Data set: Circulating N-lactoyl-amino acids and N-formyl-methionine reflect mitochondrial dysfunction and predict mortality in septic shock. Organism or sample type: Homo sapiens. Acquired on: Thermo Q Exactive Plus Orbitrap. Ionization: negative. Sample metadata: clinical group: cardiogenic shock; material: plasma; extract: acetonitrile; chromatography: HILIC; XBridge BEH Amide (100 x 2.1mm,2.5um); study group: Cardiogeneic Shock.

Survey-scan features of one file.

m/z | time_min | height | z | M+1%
128.072 | 5.02 | 4.9e5 | - | -
245.043 | 5.02 | 4.4e5 | - | -
169.062 | 5.02 | 2.4e5 | - | -
112.986 | 5.02 | 1.9e5 | - | -
261.029 | 5.02 | 1.6e5 | - | -
160.062 | 5.02 | 1.1e5 | - | -
193.018 | 5.02 | 8.1e4 | - | -
123.962 | 5.02 | 5.8e4 | - | -
140.962 | 5.02 | 4.6e4 | - | -
364.162 | 5.03 | 7.0e5 | 1 | 14
103.004 | 5.03 | 7.0e5 | - | -
215.042 | 5.03 | 7.0e5 | - | -
187.073 | 5.03 | 5.2e5 | - | -
304.071 | 5.03 | 5.0e5 | - | -
287.052 | 5.03 | 4.9e5 | - | -
314.119 | 5.03 | 3.7e5 | - | -
111.020 | 5.03 | 3.4e5 | - | -
278.062 | 5.03 | 2.7e5 | - | -
142.051 | 5.03 | 2.5e5 | - | -
124.002 | 5.03 | 2.2e5 | - | -
291.103 | 5.03 | 1.7e5 | - | -
326.146 | 5.03 | 1.5e5 | - | -
115.053 | 5.03 | 1.2e5 | - | -
231.099 | 5.03 | 1.0e5 | - | -
263.012 | 5.03 | 9.8e4 | - | -
108.030 | 5.03 | 9.4e4 | - | -
214.929 | 5.05 | 6.9e5 | - | -
296.135 | 5.05 | 6.2e5 | - | -
215.139 | 5.05 | 5.8e5 | - | -
285.083 | 5.05 | 4.6e5 | - | -
175.072 | 5.05 | 4.1e5 | - | -
305.023 | 5.05 | 4.0e5 | - | -
353.157 | 5.05 | 3.7e5 | - | -
241.093 | 5.05 | 3.5e5 | - | -
203.104 | 5.05 | 3.5e5 | - | -
369.121 | 5.05 | 3.2e5 | - | -
89.021 | 5.05 | 2.8e5 | - | -
173.093 | 5.05 | 2.7e5 | - | -
299.136 | 5.05 | 2.7e5 | - | -
199.098 | 5.05 | 2.6e5 | - | -
